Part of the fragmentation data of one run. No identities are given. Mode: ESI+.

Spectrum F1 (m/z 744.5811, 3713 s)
(124.9979 10)
(184.0704 999)
(339.2842 125)
(353.2999 11)
(367.3152 106)
(378.2709 18)
(406.3019 21)
(603.5245 56)
(744.5782 30)

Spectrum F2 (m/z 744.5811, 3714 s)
(184.0750 999)
(234.9040 39)
(261.1054 56)
(474.3564 52)
(489.4321 49)
(504.4458 118)
(684.5713 42)
(689.5896 66)
(722.0448 120)

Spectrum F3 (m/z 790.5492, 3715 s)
(184.0217 599)
(185.0572 187)
(186.0386 116)
(187.1526 52)
(591.5146 27)
(601.9324 28)
(605.5784 999)
(606.5121 26)
(649.6429 73)
(652.6196 30)
(731.6740 63)
(747.7769 92)
(772.8474 44)
(790.5406 192)

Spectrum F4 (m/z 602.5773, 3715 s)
(95.0843 57)
(109.0996 36)
(121.0994 48)
(135.1146 35)
(224.2337 54)
(236.2336 615)
(247.2379 35)
(252.2646 104)
(254.2437 124)
(264.2644 999)
(265.2483 79)
(282.2746 185)
(584.5673 45)
(602.5747 92)

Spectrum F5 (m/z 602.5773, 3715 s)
(149.1262 14)
(236.2194 200)
(237.1975 16)
(252.3021 32)
(264.2587 439)
(265.2232 204)
(282.2424 50)
(321.3453 41)
(338.3499 27)
(339.3102 32)
(529.6268 42)
(572.6993 145)
(584.6469 999)
(585.6216 73)

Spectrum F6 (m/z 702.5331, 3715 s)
(311.2157 147)
(339.3781 259)
(364.2095 999)
(371.3150 171)
(377.2415 198)
(446.2554 373)
(453.5512 239)
(503.4302 291)
(541.7771 160)
(547.4661 173)
(646.8527 145)
(684.0139 461)
(684.6155 382)
(693.2411 252)

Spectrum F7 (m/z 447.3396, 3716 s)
(109.0999 52)
(149.0209 999)
(150.8199 33)
(184.0691 41)
(188.8601 40)
(256.0507 34)
(272.1934 34)
(329.7057 36)
(349.3602 999)
(388.1629 41)
(437.0744 36)

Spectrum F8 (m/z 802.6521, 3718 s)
(183.9492 999)
(184.9853 162)
(185.9708 59)
(198.0850 17)
(437.4092 23)
(442.5078 26)
(510.5258 16)
(619.6885 37)
(660.6542 18)
(661.5874 74)
(713.8529 15)
(759.6194 82)
(772.8203 25)
(784.5619 49)

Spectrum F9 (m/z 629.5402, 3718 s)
(95.0843 75)
(131.0836 77)
(133.0992 70)
(145.0989 80)
(159.1142 88)
(173.1298 92)
(187.1450 88)
(201.1604 238)
(215.1759 190)
(295.2374 209)
(313.2477 999)
(331.2581 104)
(387.2837 236)
(629.5392 546)

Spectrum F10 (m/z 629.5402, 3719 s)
(201.1626 55)
(215.1602 71)
(287.2983 55)
(295.1950 158)
(313.2035 517)
(331.2634 55)
(342.3351 58)
(343.3554 63)
(369.2656 100)
(377.2301 77)
(387.2645 609)
(389.2976 762)
(537.6172 105)
(611.5491 999)

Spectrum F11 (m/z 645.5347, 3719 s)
(95.0843 178)
(175.1449 166)
(189.1605 300)
(203.1757 497)
(204.1783 189)
(259.2378 184)
(260.2421 243)
(269.2218 490)
(270.2256 459)
(287.2325 999)
(288.2357 968)
(341.2998 526)
(342.3033 621)
(628.5934 196)

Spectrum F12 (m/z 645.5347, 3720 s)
(189.1395 50)
(204.1228 82)
(269.2525 88)
(270.2958 128)
(287.1753 608)
(288.2755 412)
(341.2853 352)
(342.3052 361)
(361.3216 123)
(362.2323 163)
(588.4261 35)
(610.4819 41)
(628.5941 999)
(629.6489 99)

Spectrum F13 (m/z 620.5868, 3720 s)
(284.2080 273)
(322.2118 125)
(323.1779 136)
(350.1734 117)
(354.3349 160)
(383.4218 150)
(390.3937 109)
(433.2835 286)
(491.5003 153)
(535.6785 156)
(546.7095 172)
(590.6932 204)
(602.5760 997)
(603.4249 999)

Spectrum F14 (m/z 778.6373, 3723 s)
(120.9644 364)
(145.9956 63)
(164.0059 408)
(184.0704 999)
(185.0740 435)
(186.0747 461)
(187.0782 110)
(307.2949 98)
(414.2683 60)
(467.2463 84)
(615.5617 70)
(637.5435 165)
(654.5978 111)
(735.5173 266)

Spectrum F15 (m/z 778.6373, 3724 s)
(184.0916 143)
(185.0827 51)
(186.1075 99)
(386.2793 29)
(392.3061 78)
(414.3097 63)
(442.4183 32)
(467.3991 31)
(615.8383 49)
(637.6506 86)
(654.7866 89)
(655.7485 62)
(735.6591 999)
(760.7601 43)

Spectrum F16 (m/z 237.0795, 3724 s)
(116.9663 946)
(134.9765 106)
(152.9868 32)
(195.0329 999)
(237.0795 49)

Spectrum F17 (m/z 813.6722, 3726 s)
(184.0488 999)
(185.0217 128)
(652.7167 15)
(755.6438 26)
(784.6628 12)
(796.7534 241)

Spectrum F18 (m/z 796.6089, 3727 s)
(184.0218 40)
(591.6218 24)
(604.7018 19)
(613.7013 17)
(616.6167 340)
(618.7639 26)
(634.6680 182)
(737.5941 999)
(738.4995 17)

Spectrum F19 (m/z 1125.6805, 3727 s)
(843.4194 27)
(899.4705 160)
(955.5341 694)
(956.2445 12)
(1006.6390 10)
(1011.6091 999)
(1012.9977 12)
(1067.7610 249)
(1080.1079 11)
(1094.2106 15)
(1107.6490 11)

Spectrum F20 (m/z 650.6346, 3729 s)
(95.0842 28)
(97.0998 19)
(109.0996 21)
(111.1154 10)
(123.1151 14)
(254.2798 16)
(266.2800 205)
(284.2903 396)
(302.3006 92)
(349.3420 25)
(366.3668 30)
(614.6140 67)
(632.6235 999)
(650.6356 34)

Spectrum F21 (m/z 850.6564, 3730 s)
(183.9593 999)
(507.8246 22)
(564.4178 66)
(594.2716 17)
(667.6208 58)
(694.6981 45)
(709.4933 89)
(747.3843 23)
(752.6730 26)
(791.5406 147)
(807.8903 28)
(808.9922 27)
(833.7700 20)
(838.4932 27)

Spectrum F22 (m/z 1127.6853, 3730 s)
(843.9655 40)
(900.4072 217)
(901.6141 249)
(956.6173 414)
(957.5630 756)
(993.1749 56)
(1011.6338 145)
(1012.6782 144)
(1013.6260 999)
(1067.9707 80)
(1069.1244 260)
(1069.7839 312)
(1084.0885 40)
(1110.0571 45)

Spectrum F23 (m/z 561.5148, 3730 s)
(95.0843 953)
(97.0998 999)
(107.0842 186)
(109.0996 634)
(111.1152 430)
(121.0993 281)
(123.1150 455)
(135.1146 220)
(137.1304 215)
(149.1304 215)
(263.2327 489)
(266.2798 269)
(312.3205 329)
(561.5206 474)

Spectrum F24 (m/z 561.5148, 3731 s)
(151.0779 108)
(197.2129 84)
(207.1490 288)
(279.2810 999)
(313.3663 230)
(541.3846 737)
(543.6726 827)
(545.2045 474)

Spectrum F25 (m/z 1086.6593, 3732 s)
(390.0803 208)
(479.3209 286)
(498.4531 999)
(675.7750 240)
(929.5887 488)
(1012.7542 215)
(1014.9045 401)
(1026.7068 282)
(1027.6177 222)
(1058.0527 212)
(1068.9207 367)
(1069.7365 418)
(1071.0522 422)
(1072.3900 357)

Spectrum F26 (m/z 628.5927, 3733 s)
(95.0842 12)
(109.0997 10)
(121.0994 11)
(250.2491 121)
(252.2647 39)
(262.2488 999)
(264.2643 343)
(280.2592 213)
(282.2746 68)
(610.5826 28)
(628.5920 31)

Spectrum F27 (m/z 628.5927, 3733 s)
(262.2681 450)
(264.2692 153)
(280.2654 39)
(282.3340 17)
(366.3444 19)
(408.3773 22)
(598.6492 139)
(610.6497 999)
(611.8493 11)

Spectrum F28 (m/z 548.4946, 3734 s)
(100.9581 23)
(107.0476 999)
(113.0077 20)
(121.0632 34)
(149.0574 495)
(163.1092 121)
(167.0674 67)
(189.1213 21)
(219.1715 25)
(264.2611 30)
(305.1336 55)
(306.1363 77)
(350.9644 23)
(430.8296 23)

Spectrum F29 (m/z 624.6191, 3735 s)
(95.0843 46)
(97.0999 25)
(109.0999 38)
(123.1151 15)
(254.2805 21)
(266.2801 315)
(283.2586 12)
(284.2906 551)
(297.2726 10)
(302.3009 90)
(340.3525 315)
(588.5975 79)
(606.6088 999)

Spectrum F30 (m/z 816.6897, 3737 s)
(183.9911 999)
(185.0621 111)
(186.1240 12)
(757.6606 27)
(798.7667 139)

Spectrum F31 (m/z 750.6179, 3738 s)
(183.9931 999)
(185.0061 276)
(186.0117 104)
(361.4001 12)
(364.3561 22)
(387.2777 12)
(390.3192 26)
(511.5217 11)
(512.5263 10)
(609.5372 14)
(626.6312 31)
(707.5096 13)
(732.6449 13)

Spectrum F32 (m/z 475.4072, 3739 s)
(345.3642 52)
(363.4220 88)
(377.4375 36)
(383.4618 87)
(419.3548 999)
(420.1190 23)
(425.1907 52)

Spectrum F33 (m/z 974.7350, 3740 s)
(492.4369 23)
(546.6615 35)
(632.8235 399)
(634.0491 48)
(650.6759 59)
(734.6626 28)
(812.7533 63)
(813.9901 24)
(829.8385 28)
(941.0095 24)
(948.1949 34)
(956.9010 999)
(957.7802 25)
(958.7390 24)

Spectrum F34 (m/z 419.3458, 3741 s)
(107.0805 855)
(121.1166 67)
(141.1814 27)
(149.0715 451)
(167.0083 999)
(168.1274 18)
(189.2033 56)
(247.2699 15)
(259.2301 77)
(314.3282 48)
(322.3755 379)

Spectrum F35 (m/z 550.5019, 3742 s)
(442.3925 17)
(472.5549 65)
(477.5005 20)
(495.2686 999)
(528.2347 14)
(532.5780 41)
(535.2588 21)
(550.5095 205)

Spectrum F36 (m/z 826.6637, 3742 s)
(183.9929 999)
(185.1270 140)
(510.4872 51)
(537.3578 41)
(547.2643 28)
(558.3751 33)
(657.7606 56)
(664.6454 36)
(685.7640 112)
(728.4702 36)
(767.5789 122)
(772.8038 35)
(809.8099 45)
(817.4181 71)

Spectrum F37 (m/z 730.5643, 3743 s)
(95.0843 32)
(97.0999 27)
(109.0997 25)
(121.0995 32)
(135.1149 32)
(184.0704 43)
(247.2383 18)
(265.2487 33)
(266.2802 18)
(294.3114 66)
(339.2845 999)
(364.2561 35)
(367.3155 250)
(392.2870 164)

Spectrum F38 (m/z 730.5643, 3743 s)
(184.1499 158)
(228.9732 59)
(364.2515 93)
(392.3169 227)
(461.4306 124)
(505.3643 77)
(577.4427 132)
(606.7692 88)
(619.4134 107)
(675.2776 999)
(676.4403 173)
(694.8608 125)
(712.7273 266)
(723.3805 111)

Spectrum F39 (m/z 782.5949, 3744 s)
(95.0843 78)
(109.0997 70)
(146.9796 206)
(184.0704 372)
(294.3117 135)
(337.2710 50)
(363.2838 93)
(391.3150 999)
(392.2859 150)
(393.3316 117)
(419.3462 45)
(577.5015 47)
(599.4897 85)
(723.5257 56)

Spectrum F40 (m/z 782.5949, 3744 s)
(184.0660 27)
(363.2687 44)
(390.3392 74)
(391.3172 272)
(392.2769 630)
(393.3812 54)
(420.3727 58)
(446.4240 42)
(599.5294 84)
(602.6698 28)
(641.6682 95)
(723.5428 999)
(739.6715 28)
(764.6682 241)

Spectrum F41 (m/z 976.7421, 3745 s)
(632.7986 44)
(633.6843 105)
(634.7489 148)
(650.8376 23)
(651.8627 32)
(652.6946 55)
(794.6302 14)
(796.6335 16)
(853.7946 22)
(916.6827 15)
(958.7888 999)
(959.8158 21)

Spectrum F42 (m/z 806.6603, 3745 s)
(91.0528 42)
(93.0685 56)
(95.0843 73)
(120.9644 45)
(164.0055 42)
(184.0704 317)
(252.2643 122)
(264.2643 999)
(266.2799 92)
(278.2799 612)
(282.2739 87)
(296.2900 70)
(322.3415 68)
(387.2841 72)

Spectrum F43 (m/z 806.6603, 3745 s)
(264.2835 235)
(278.2514 130)
(387.2769 56)
(420.2872 178)
(446.3650 53)
(492.4456 52)
(493.4594 31)
(614.7168 41)
(626.6370 999)
(628.7386 141)
(644.6969 269)
(747.5293 89)
(763.5564 190)
(788.6459 120)

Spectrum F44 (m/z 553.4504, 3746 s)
(335.2485 66)
(384.2451 42)
(495.4132 53)
(496.3650 492)
(497.4084 999)
(498.6038 57)
(518.9459 16)
(536.2817 60)

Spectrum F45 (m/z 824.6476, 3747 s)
(183.9974 999)
(348.4135 12)
(558.4542 24)
(683.7125 155)
(701.5135 11)
(726.8906 12)
(764.6091 66)
(765.6569 400)
(781.3668 42)
(806.7456 13)
(807.6997 11)
(815.3109 16)

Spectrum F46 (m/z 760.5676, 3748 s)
(184.0796 999)
(294.2784 21)
(473.1397 15)
(494.3484 28)
(549.4133 28)
(636.4227 14)
(662.6406 10)
(698.1267 18)
(725.9307 24)
(742.7280 25)
(743.8335 57)

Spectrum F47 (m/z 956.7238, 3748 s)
(95.0842 13)
(97.0271 14)
(127.0371 11)
(252.2649 159)
(264.2645 999)
(266.2802 12)
(282.2748 141)
(368.3833 30)
(616.6295 42)

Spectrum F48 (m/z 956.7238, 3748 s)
(252.3103 10)
(264.2517 471)
(282.3251 14)
(368.4068 33)
(602.6993 68)
(614.6819 999)
(615.4776 29)
(616.6845 183)
(632.6707 972)
(633.4353 23)
(794.7076 97)

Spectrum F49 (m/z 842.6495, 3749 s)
(183.9835 999)
(476.5295 42)
(496.5247 55)
(498.3657 55)
(504.5672 30)
(506.4612 38)
(516.1683 68)
(544.2991 33)
(547.2978 40)
(580.5729 33)
(719.6501 92)
(752.5383 48)
(784.4041 64)
(816.2236 36)

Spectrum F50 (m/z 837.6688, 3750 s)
(146.9795 262)
(184.0702 59)
(632.6235 67)
(653.5845 14)
(654.6051 999)
(778.5967 563)
(837.6703 57)

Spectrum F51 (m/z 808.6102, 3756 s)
(95.0843 138)
(121.0995 99)
(146.9795 369)
(184.0703 811)
(264.2648 101)
(294.3113 141)
(363.2842 386)
(391.3162 111)
(392.2870 176)
(417.3301 999)
(419.3461 99)
(446.3319 90)
(625.5011 135)
(749.5362 136)

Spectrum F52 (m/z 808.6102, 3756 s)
(264.2983 37)
(278.2068 30)
(363.4324 52)
(390.3658 29)
(392.3903 623)
(417.3390 294)
(418.3353 89)
(446.3582 355)
(625.6300 135)
(628.6789 200)
(646.6855 68)
(667.7908 58)
(749.6716 999)
(790.6967 324)

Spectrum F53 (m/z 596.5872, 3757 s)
(390.4782 180)
(578.5950 999)
(579.4600 80)

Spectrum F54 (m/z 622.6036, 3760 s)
(95.0843 56)
(97.0999 31)
(109.0997 45)
(123.1150 22)
(238.2494 57)
(256.2598 117)
(266.2804 231)
(284.2907 432)
(302.3009 68)
(321.3099 22)
(338.3366 32)
(586.5831 83)
(604.5938 999)
(622.6043 42)

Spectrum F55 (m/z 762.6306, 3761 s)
(183.9693 999)
(294.3034 134)
(448.4458 33)
(476.3866 38)
(498.3352 37)
(510.4810 35)
(580.6396 51)
(608.8081 49)
(617.6833 135)
(638.6584 99)
(639.6531 167)
(665.4382 41)
(744.5925 137)
(745.8461 40)

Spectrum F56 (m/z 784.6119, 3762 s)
(183.9515 72)
(501.5231 27)
(579.7338 54)
(604.4459 114)
(660.6316 37)
(661.7306 37)
(725.4937 999)
(742.4077 48)
(765.7612 166)
(766.7323 107)
(775.6967 291)

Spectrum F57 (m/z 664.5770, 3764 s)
(289.2109 59)
(309.2407 24)
(311.3768 20)
(339.3331 26)
(341.2903 209)
(363.2862 149)
(551.4553 24)
(552.3699 123)
(607.4373 134)
(608.4380 999)
(629.5623 330)
(646.6119 96)
(647.6043 795)
(648.3836 23)

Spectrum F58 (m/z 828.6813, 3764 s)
(184.0000 999)
(185.0404 202)
(186.0736 65)
(516.5844 58)
(523.6934 66)
(591.8395 62)
(643.6469 60)
(686.6959 97)
(687.7773 652)
(769.6709 64)
(785.6364 70)
(789.1344 69)
(799.2670 105)
(810.9167 188)

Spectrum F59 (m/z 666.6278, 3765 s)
(299.2823 241)
(300.3567 297)
(312.2479 359)
(327.0074 419)
(330.1923 222)
(376.1906 177)
(542.4525 670)
(580.4780 270)
(606.4870 228)
(622.6677 131)
(623.3983 267)
(644.1564 167)
(648.1499 209)
(648.7900 999)

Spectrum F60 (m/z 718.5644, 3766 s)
(169.1585 19)
(184.1105 999)
(265.2950 17)
(356.1752 16)
(408.4664 18)
(461.3272 13)
(482.4140 20)
(573.5399 19)
(612.8596 21)
(634.9371 27)
(682.7766 27)
(699.9558 39)
(700.8655 73)
(701.5837 24)

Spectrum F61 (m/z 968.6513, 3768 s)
(353.1694 252)
(488.7099 172)
(630.6246 223)
(664.9597 177)
(753.7052 310)
(774.4648 320)
(791.9358 271)
(852.6931 286)
(854.5916 175)
(905.8699 324)
(908.6492 283)
(909.5326 235)
(950.7212 999)
(952.1680 348)

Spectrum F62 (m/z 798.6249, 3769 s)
(184.0645 434)
(431.3999 15)
(482.3586 13)
(485.1877 14)
(530.4565 73)
(592.4875 25)
(593.6957 13)
(616.6046 34)
(636.7172 28)
(738.5955 126)
(739.6458 999)
(766.2013 23)
(778.1331 30)
(782.3552 11)

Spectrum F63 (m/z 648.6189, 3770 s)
(95.0843 38)
(109.0997 24)
(121.0994 35)
(135.1148 29)
(252.2648 277)
(264.2644 999)
(265.2664 40)
(280.2593 38)
(282.2747 273)
(300.2852 57)
(366.3678 19)
(384.3770 19)
(630.6074 104)
(648.6185 153)

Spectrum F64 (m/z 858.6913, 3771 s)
(184.0978 825)
(412.4051 90)
(492.4340 175)
(535.3481 148)
(563.1399 101)
(606.1405 588)
(673.7694 109)
(707.0037 125)
(785.9078 106)
(798.5293 112)
(800.7666 299)
(815.9224 91)
(840.4381 999)
(841.6057 181)

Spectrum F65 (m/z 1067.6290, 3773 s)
(111.9936 33)
(192.1820 32)
(213.1938 39)
(382.3799 30)
(390.0285 144)
(456.3275 31)
(590.8378 31)
(787.3201 166)
(837.9889 42)
(843.3788 928)
(899.4418 999)
(955.5046 973)
(1011.5642 175)
(1018.8989 34)

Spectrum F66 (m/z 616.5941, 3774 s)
(93.0685 10)
(95.0843 29)
(97.0998 12)
(107.0841 10)
(109.0997 18)
(121.0995 19)
(135.1147 14)
(238.2493 68)
(250.2493 558)
(252.2648 129)
(264.2645 999)
(268.2596 88)
(282.2748 161)
(598.5839 16)

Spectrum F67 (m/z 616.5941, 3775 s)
(250.1943 252)
(264.2173 478)
(268.2870 29)
(282.3140 39)
(352.3588 23)
(366.3529 14)
(394.3712 16)
(408.4106 18)
(586.5978 161)
(598.6159 999)

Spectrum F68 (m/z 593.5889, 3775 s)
(309.3221 280)
(310.3056 999)
(327.3318 487)
(593.5892 23)

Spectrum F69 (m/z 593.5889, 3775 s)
(309.3285 999)
(310.2791 292)
(327.4041 300)
(328.3545 52)
(575.7872 109)

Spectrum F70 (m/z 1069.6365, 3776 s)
(219.2000 52)
(245.8016 55)
(300.2771 53)
(427.2479 62)
(560.3281 58)
(631.5702 61)
(789.3381 128)
(844.3835 395)
(845.3887 639)
(900.4439 350)
(901.4503 999)
(956.5094 253)
(957.5121 919)
(1013.5698 248)

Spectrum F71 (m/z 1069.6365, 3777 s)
(956.5388 44)
(957.5917 155)
(1012.8472 189)
(1013.6348 999)
(1014.5814 25)

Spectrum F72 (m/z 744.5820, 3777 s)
(184.0126 999)
(392.2244 63)
(404.1962 69)
(481.7129 89)
(489.4350 48)
(598.0489 51)
(623.3892 68)
(684.4524 908)
(685.5950 67)
(689.3127 60)
(701.9709 88)
(725.7819 115)
(726.8019 101)
(734.5846 171)

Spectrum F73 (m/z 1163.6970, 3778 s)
(563.7280 340)
(647.0823 533)
(658.7406 344)
(659.6356 426)
(677.7819 685)
(684.5412 490)
(720.4583 715)
(756.1875 416)
(813.7941 368)
(878.8282 663)
(1104.7607 336)
(1119.2992 315)
(1145.8158 999)
(1148.7800 418)

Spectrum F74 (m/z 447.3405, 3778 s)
(113.9926 26)
(136.0588 32)
(149.0211 999)
(186.8414 29)
(208.1007 31)
(271.7705 28)
(349.3594 208)
(354.7622 27)
(359.9177 35)
(371.0468 51)
(427.0646 28)

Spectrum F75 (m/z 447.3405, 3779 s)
(148.9777 378)
(345.3646 135)
(377.4034 268)
(391.1613 168)
(401.8211 232)
(419.4791 400)
(426.1726 999)
(429.4535 529)

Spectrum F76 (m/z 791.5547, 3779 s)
(184.0314 999)
(185.0270 270)
(186.0749 143)
(371.1040 38)
(606.5403 693)
(637.5923 57)
(650.7540 40)
(667.8511 125)
(701.3405 75)
(732.7664 32)
(735.4027 180)
(761.4995 118)
(762.4512 38)
(773.8506 219)

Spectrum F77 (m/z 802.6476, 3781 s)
(166.0121 11)
(183.9688 999)
(185.0422 204)
(186.0717 71)
(364.4431 17)
(435.0926 17)
(445.2368 11)
(449.1765 16)
(516.5177 23)
(661.6051 63)
(678.6813 29)
(759.7157 72)
(784.6583 36)
(785.5710 15)

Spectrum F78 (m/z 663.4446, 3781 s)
(439.1959 48)
(495.2581 682)
(551.3194 999)
(607.3811 537)
(663.4438 86)

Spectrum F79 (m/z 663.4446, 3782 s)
(551.4055 123)
(607.4303 999)
(644.8232 19)

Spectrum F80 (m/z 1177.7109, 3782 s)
(681.7694 342)
(689.5493 299)
(795.5874 426)
(895.8389 291)
(910.8123 547)
(929.8046 390)
(971.3997 525)
(1009.3903 548)
(1095.7085 459)
(1100.8020 335)
(1117.6200 819)
(1146.0870 416)
(1159.0172 334)
(1160.0017 999)

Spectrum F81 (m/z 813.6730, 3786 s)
(184.0257 999)
(184.9623 17)
(628.6263 14)
(630.9473 12)
(631.8119 48)
(632.7097 36)
(633.6934 57)
(649.7019 18)
(650.8478 26)
(651.7709 24)
(726.6259 12)
(753.7010 17)
(754.6969 107)
(795.7230 262)

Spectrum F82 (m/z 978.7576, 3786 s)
(132.0949 61)
(184.0710 108)
(267.2803 71)
(284.2903 213)
(285.2939 158)
(302.2992 90)
(510.4204 64)
(634.6387 325)
(635.6431 655)
(636.6461 999)
(698.2936 65)
(737.5323 105)
(787.6613 72)
(957.4561 63)

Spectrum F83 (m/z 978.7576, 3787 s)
(633.4880 94)
(636.7031 131)
(652.7559 327)
(653.7348 723)
(654.8078 999)
(796.0844 107)
(796.7853 205)
(848.8499 112)
(855.5548 182)
(918.9108 132)
(919.8501 104)
(959.9803 121)
(960.8639 768)
(978.7544 619)

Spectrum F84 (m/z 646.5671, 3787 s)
(95.0842 23)
(109.0993 28)
(121.0991 31)
(123.1153 26)
(135.1147 26)
(250.2489 123)
(252.2645 245)
(262.2487 495)
(264.2643 999)
(280.2583 107)
(282.2746 152)
(290.2792 32)
(616.5933 74)
(628.5900 175)

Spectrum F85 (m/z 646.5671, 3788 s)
(264.2422 38)
(280.2165 23)
(282.3480 12)
(298.3577 15)
(349.3753 13)
(382.3631 35)
(384.4274 26)
(424.4616 25)
(578.6767 15)
(585.1232 13)
(616.6059 199)
(628.6435 999)
(629.6766 90)
(638.0004 13)

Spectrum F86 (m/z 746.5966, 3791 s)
(184.0102 999)
(422.3585 18)
(463.3757 33)
(478.3773 21)
(489.5226 24)
(508.5290 26)
(547.5226 28)
(623.3925 37)
(684.0431 23)
(685.6327 31)
(703.8015 27)
(710.8146 28)
(727.9236 21)
(728.9485 58)

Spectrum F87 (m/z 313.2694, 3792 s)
(95.0843 122)
(97.0999 38)
(103.0739 16)
(109.0997 81)
(111.1153 12)
(117.0894 8)
(123.1151 47)
(125.1307 7)
(137.1304 21)
(151.1462 8)
(221.2228 10)
(239.2332 43)
(257.2436 134)
(313.2690 999)

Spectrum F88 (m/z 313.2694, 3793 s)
(81.0715 89)
(95.1081 166)
(103.1279 11)
(137.1486 105)
(151.1901 52)
(165.1921 63)
(179.1873 16)
(183.2071 13)
(201.2576 14)
(239.1981 748)
(253.1710 13)
(257.3180 999)

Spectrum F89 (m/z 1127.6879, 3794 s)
(341.3512 162)
(452.8702 140)
(498.4877 368)
(605.7330 215)
(779.4048 226)
(1039.8265 144)
(1065.8867 288)
(1069.7524 277)
(1073.9972 177)
(1085.1804 152)
(1092.1986 135)
(1100.7682 160)
(1110.1987 999)
(1123.4344 191)

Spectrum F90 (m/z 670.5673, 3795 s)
(268.3215 38)
(283.3196 78)
(311.2995 264)
(312.3738 102)
(313.2856 39)
(385.3100 119)
(386.3106 92)
(523.9755 49)
(588.4122 48)
(628.6619 37)
(652.6420 999)
(653.6070 142)
(654.4764 72)

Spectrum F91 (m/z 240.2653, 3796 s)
(84.0769 333)
(132.9178 89)
(139.0838 67)
(142.1639 67)
(154.1292 118)
(156.2029 84)
(168.1838 63)
(182.1062 68)
(194.2209 118)
(196.1743 100)
(198.1929 146)
(212.0916 295)
(222.2506 999)
(223.2299 577)

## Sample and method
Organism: Homo sapiens
Instrument: LTQ Orbitrap Velos
Study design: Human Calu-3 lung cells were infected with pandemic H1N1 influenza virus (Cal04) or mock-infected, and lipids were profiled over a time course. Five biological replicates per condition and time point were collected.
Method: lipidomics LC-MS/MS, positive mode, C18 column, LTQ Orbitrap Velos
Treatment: pandemic H1N1 influenza virus (Cal04)
Extract: MPLEx chloroform/methanol, organic phase (lipids)
Time: 48 h
Strain: Calu-3
Material: cultured lung cells, lipid extract
Title: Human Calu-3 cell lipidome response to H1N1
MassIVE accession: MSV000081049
